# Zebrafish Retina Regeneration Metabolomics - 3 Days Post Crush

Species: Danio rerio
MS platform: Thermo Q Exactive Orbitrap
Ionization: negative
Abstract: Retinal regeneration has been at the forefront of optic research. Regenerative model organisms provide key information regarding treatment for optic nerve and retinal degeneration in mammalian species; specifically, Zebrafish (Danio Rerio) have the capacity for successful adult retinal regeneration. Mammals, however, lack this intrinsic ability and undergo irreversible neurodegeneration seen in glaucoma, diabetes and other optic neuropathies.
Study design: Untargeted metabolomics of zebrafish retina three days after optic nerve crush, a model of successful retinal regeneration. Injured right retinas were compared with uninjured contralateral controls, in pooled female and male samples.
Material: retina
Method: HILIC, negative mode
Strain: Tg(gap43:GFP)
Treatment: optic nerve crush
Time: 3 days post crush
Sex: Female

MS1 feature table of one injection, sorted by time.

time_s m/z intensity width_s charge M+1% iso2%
277 347.879 2.6e4 12 - - -
277 110.035 2.5e4 7 - - -
278 250.982 2.4e5 15 - - -
278 328.960 9.6e4 15 - - -
278 278.001 9.2e4 16 - - -
278 430.836 7.4e4 16 - - -
278 178.972 6.5e4 39 - - -
278 252.925 5.1e4 12 - - -
278 355.979 3.7e4 7 - - -
278 221.182 3.2e4 15 - - -
278 69.008 3.0e4 16 - - -
279 374.895 1.4e5 9 - - -
279 236.065 7.0e4 17 - - -
279 262.990 4.0e4 16 - - -
279 328.028 3.2e4 7 - - -
279 293.946 2.7e4 6 - - -
280 271.001 6.1e4 37 - - -
281 234.959 7.0e4 18 - - -
281 208.098 2.2e4 10 - - -
282 192.958 1.1e5 27 - - -
282 284.991 7.0e4 4 - - -
282 353.944 5.1e4 12 - - -
282 231.979 4.9e4 4 - - -
282 209.004 3.7e4 12 - - -
282 194.955 3.7e4 19 - - -
282 101.980 3.5e4 8 - - -
282 128.004 3.3e4 13 - - -
282 216.998 2.5e4 4 - - -
282 118.029 2.3e4 6 - - -
283 123.901 2.5e5 25 - - -
283 147.946 1.2e5 70 - - -
283 125.899 1.2e5 32 - - -
283 303.962 5.2e4 14 - - -
283 127.896 3.6e4 46 - - -
283 274.918 3.6e4 38 - - -
283 176.950 3.4e4 15 - - -
283 435.947 3.2e4 10 - - -
283 160.911 2.3e4 10 - - -
283 511.934 2.2e4 12 - - -
284 302.964 4.6e4 12 - - -
284 215.981 2.9e4 15 - - -
284 186.887 2.7e4 10 - - -
284 318.981 2.6e4 10 - - -
284 257.925 2.2e4 5 - - -
284 152.043 2.2e4 4 - - -
285 125.898 9.5e4 14 - - -
285 292.935 3.1e4 19 - - -
285 234.982 2.7e4 9 - - -
285 433.888 2.3e4 8 - - -
286 177.968 1.1e5 14 - - -
286 160.935 1.1e5 19 - - -
286 158.935 8.2e4 20 - - -
286 240.969 6.5e4 15 - - -
286 449.899 5.7e4 9 1 48 -
286 218.852 3.2e4 8 - - -
286 190.986 3.1e4 20 - - -
286 137.891 2.9e4 20 - - -
286 214.924 2.8e4 8 - - -
286 163.076 2.6e4 7 - - -
286 115.948 2.5e4 17 - - -
286 151.005 2.5e4 6 - - -
286 203.092 2.4e4 12 - - -
286 207.952 2.3e4 7 - - -
286 266.851 1.7e4 7 - - -
287 447.903 1.5e5 10 - - -
287 221.958 1.5e5 14 - - -
287 448.901 1.4e5 10 - - -
287 220.960 1.2e5 15 - - -
287 446.906 9.0e4 10 - - -
287 233.867 8.4e4 12 - - -
287 293.933 5.6e4 17 - - -
287 238.836 5.0e4 10 - - -
287 222.956 4.6e4 13 - - -
287 176.970 3.2e4 13 - - -
287 411.936 3.0e4 6 - - -
287 229.930 2.8e4 10 - - -
287 423.859 2.8e4 12 - - -
287 410.939 2.5e4 6 - - -
287 211.170 2.0e4 7 - - -
287 197.118 1.9e4 7 - - -
289 232.870 1.3e5 13 - - -
289 394.961 5.1e4 16 - - -
289 211.919 4.7e4 20 - - -
289 529.906 4.0e4 12 - - -
289 238.976 3.4e4 13 - - -
290 99.925 2.5e5 8 - - -
290 348.866 2.0e5 44 - - -
290 530.904 2.6e4 6 - - -
290 201.113 2.5e4 13 - - -
290 163.003 2.4e4 21 - - -
290 369.919 2.3e4 15 - - -
290 139.039 2.3e4 21 - - -
291 100.925 4.1e4 41 - - -
291 161.045 2.3e4 10 - - -
292 291.894 9.7e4 44 - - -
292 349.864 7.4e4 51 - - -
292 264.855 5.5e4 65 - - -
292 174.992 5.5e4 48 - - -
292 399.981 3.0e4 9 - - -
293 212.929 7.8e4 26 - - -
